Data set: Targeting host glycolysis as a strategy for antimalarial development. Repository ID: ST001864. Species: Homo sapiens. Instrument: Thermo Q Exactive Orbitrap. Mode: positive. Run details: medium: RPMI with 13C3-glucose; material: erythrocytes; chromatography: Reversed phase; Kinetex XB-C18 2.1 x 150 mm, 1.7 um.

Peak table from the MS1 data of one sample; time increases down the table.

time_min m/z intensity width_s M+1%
0.09 108.914 6.5e4 10 -
0.09 145.955 4.6e4 3 -
0.11 156.066 5.3e4 5 -
0.12 223.989 4.5e4 4 -
0.13 169.089 5.4e4 12 -
0.13 140.996 5.2e4 5 -
0.13 153.938 4.4e4 6 -
0.14 120.048 7.0e4 15 -
0.14 261.110 5.4e4 8 -
0.14 247.191 5.0e4 6 -
0.15 115.070 4.7e4 7 -
0.20 100.080 7.4e4 29 -
0.20 181.951 6.4e4 9 -
0.20 89.941 6.2e4 14 -
0.20 148.097 5.3e4 5 -
0.20 184.961 5.3e4 11 -
0.20 195.994 5.0e4 9 -
0.21 111.092 5.4e4 9 -
0.21 229.907 4.7e4 3 -
0.23 266.233 6.1e4 7 -
0.23 193.144 5.9e4 7 -
0.23 178.058 5.9e4 11 -
0.23 421.318 5.4e4 10 -
0.23 99.092 5.0e4 14 -
0.23 155.975 5.0e4 6 -
0.23 159.102 4.8e4 9 -
0.24 143.118 4.8e4 5 -
0.26 220.118 2.4e5 7 -
0.26 110.021 8.2e4 11 -
0.26 157.170 6.0e4 15 -
0.28 157.086 6.1e4 15 -
0.30 122.032 6.5e4 7 -
0.30 170.081 4.4e4 7 -
0.31 225.061 1.6e5 4 -
0.31 593.158 6.5e4 4 -
0.31 607.211 5.7e4 3 -
0.31 327.008 5.2e4 17 -
0.32 239.237 3.1e5 8 -
0.32 231.211 3.0e5 8 -
0.32 175.148 3.0e5 9 -
0.32 355.070 2.8e5 6 -
0.32 462.147 2.8e5 5 40
0.32 533.192 2.7e5 5 45
0.32 247.206 2.7e5 7 -
0.32 519.139 2.7e5 6 43
0.32 108.081 2.3e5 7 -
0.32 224.063 2.0e5 4 -
0.32 550.218 2.0e5 5 54
0.32 299.062 1.9e5 5 -
0.32 369.122 1.8e5 5 -
0.32 221.085 1.8e5 4 -
0.32 105.071 1.8e5 7 -
0.32 249.221 1.8e5 8 -
0.32 187.148 1.6e5 9 -
0.32 205.159 1.5e5 9 -
0.32 536.166 1.4e5 5 -
0.32 239.095 1.3e5 4 -
0.32 225.043 1.2e5 7 -
0.32 298.082 1.0e5 5 -
0.32 281.051 1.0e5 5 -
0.32 118.066 9.4e4 19 -
0.32 191.143 9.3e4 13 -
0.32 161.133 8.9e4 14 -
0.32 443.141 7.4e4 3 -
0.32 217.195 7.3e4 8 -
0.32 259.206 7.2e4 9 -
0.32 120.045 7.2e4 7 -
0.32 147.117 6.7e4 15 -
0.32 194.162 6.6e4 6 -
0.32 218.162 6.1e4 8 -
0.32 203.143 6.1e4 12 -
0.32 71.087 6.0e4 14 -
0.32 210.157 5.8e4 6 -
0.32 298.274 5.5e4 3 -
0.33 299.295 1.1e5 6 -
0.33 152.128 7.9e4 10 -
0.33 154.131 7.3e4 34 -
0.33 189.074 5.9e4 25 -
0.33 172.133 5.8e4 10 -
0.33 170.126 5.6e4 7 -
0.34 163.965 6.2e4 18 -
0.35 178.058 5.5e4 15 -
0.35 144.110 5.0e4 9 -
0.35 151.148 4.9e4 15 -
0.37 301.141 1.8e5 7 -
0.37 324.217 1.1e5 8 -
0.37 228.233 5.9e4 40 -
0.37 192.138 5.7e4 36 -
0.38 237.221 5.5e4 6 -
0.38 329.005 5.0e4 23 -
0.41 159.965 7.7e4 25 -
0.41 126.972 5.4e4 6 -
0.42 175.112 6.6e4 28 -
0.42 178.950 6.3e4 24 -
0.42 118.050 6.2e4 29 -
0.42 140.996 5.8e4 9 -
0.42 156.066 5.7e4 5 -
0.42 122.097 5.2e4 7 -
0.43 89.941 5.6e4 18 -
0.43 117.935 5.6e4 29 -
0.43 132.984 4.8e4 7 -
0.44 173.117 5.2e4 13 -
0.45 181.951 5.7e4 5 -
0.45 247.191 4.6e4 9 -
0.45 116.079 4.5e4 9 -
0.47 118.968 5.6e4 16 -
0.47 170.081 5.2e4 14 -
0.48 152.128 5.6e4 9 -
0.48 217.195 5.0e4 4 -
0.49 145.069 5.8e4 31 -
0.49 120.048 5.2e4 11 -
0.49 184.961 5.0e4 13 -
0.49 223.989 4.9e4 13 -
0.49 286.958 4.8e4 8 -
0.49 158.118 4.5e4 7 -
0.50 156.066 5.2e4 19 -
0.50 143.118 4.8e4 9 -
0.51 138.066 6.7e4 28 -
0.51 261.110 6.4e4 19 -
0.51 157.086 6.1e4 32 -
0.51 284.961 5.2e4 9 -
0.51 159.962 4.9e4 11 -
0.51 246.910 4.7e4 12 -
0.51 126.092 4.2e4 5 -
0.52 157.170 6.1e4 13 -
0.52 169.089 5.8e4 7 -
0.52 146.118 5.3e4 11 -
0.54 111.092 5.5e4 30 -
0.54 266.233 4.9e4 3 -
0.57 129.055 5.9e4 3 -
0.57 154.061 4.9e4 11 -
0.58 171.113 5.0e4 12 -
0.58 327.008 4.9e4 10 -
0.58 71.086 4.6e4 5 -
0.60 103.059 4.2e4 5 -
0.61 377.263 6.0e4 36 -
0.61 74.063 5.8e4 8 -
0.62 137.071 6.0e4 31 -
0.62 151.148 4.8e4 8 -
0.64 181.951 6.6e4 16 -
0.64 159.964 6.5e4 16 -
0.64 163.965 6.0e4 28 -
0.64 126.103 5.0e4 7 -
0.64 371.316 4.8e4 13 -
0.64 197.190 4.5e4 6 -
0.66 140.011 7.1e4 32 -
0.67 129.055 7.3e4 7 -
0.67 460.173 6.6e4 8 -
0.67 116.090 6.2e4 28 -
0.67 204.967 5.7e4 31 -
0.67 170.126 4.8e4 11 -
0.68 476.199 1.4e5 11 43
0.68 550.218 6.7e4 12 -
0.68 67.055 6.2e4 22 -
0.68 99.092 5.6e4 19 -
0.68 178.058 5.3e4 5 -
0.69 231.211 1.5e5 11 -
0.69 249.221 1.0e5 9 -
0.69 258.251 8.2e4 11 -
0.69 191.143 6.4e4 7 -
0.69 217.195 6.3e4 17 -
0.69 134.105 6.2e4 14 -
0.69 224.063 5.9e4 11 -
0.69 147.117 5.9e4 12 -
0.69 146.118 5.6e4 17 -
0.69 95.061 5.5e4 30 -
0.69 201.124 5.5e4 5 -
0.69 122.032 5.5e4 7 -
0.69 369.122 5.5e4 5 -
0.69 126.092 4.9e4 11 -
0.69 115.070 4.9e4 9 -
0.69 237.221 4.9e4 9 -
0.69 299.295 4.9e4 5 -
0.70 189.074 6.0e4 11 -
0.70 203.143 5.5e4 11 -
0.70 327.008 5.4e4 13 -
0.70 225.043 4.5e4 4 -
0.71 139.087 5.6e4 34 -
0.71 175.108 4.9e4 9 -
0.72 152.128 6.7e4 17 -
0.72 462.147 6.4e4 14 -
0.72 152.074 5.8e4 12 -
0.72 392.288 5.6e4 32 -
0.72 173.117 5.0e4 3 -
0.72 175.076 4.9e4 18 -
0.73 136.105 5.6e4 7 -
0.73 168.066 4.8e4 7 -
0.76 75.058 4.8e4 5 -
0.77 89.941 4.9e4 11 -
0.78 118.968 6.3e4 9 -
0.78 421.317 5.2e4 33 -
0.79 166.050 5.9e4 34 -
0.79 201.124 5.1e4 6 -
0.79 170.081 5.0e4 5 -
0.79 126.066 4.8e4 18 -
0.80 100.013 4.8e4 8 -
0.81 90.508 5.1e4 6 -
0.81 284.961 4.9e4 5 -
0.83 192.160 5.0e4 3 -
0.83 286.958 4.7e4 9 -
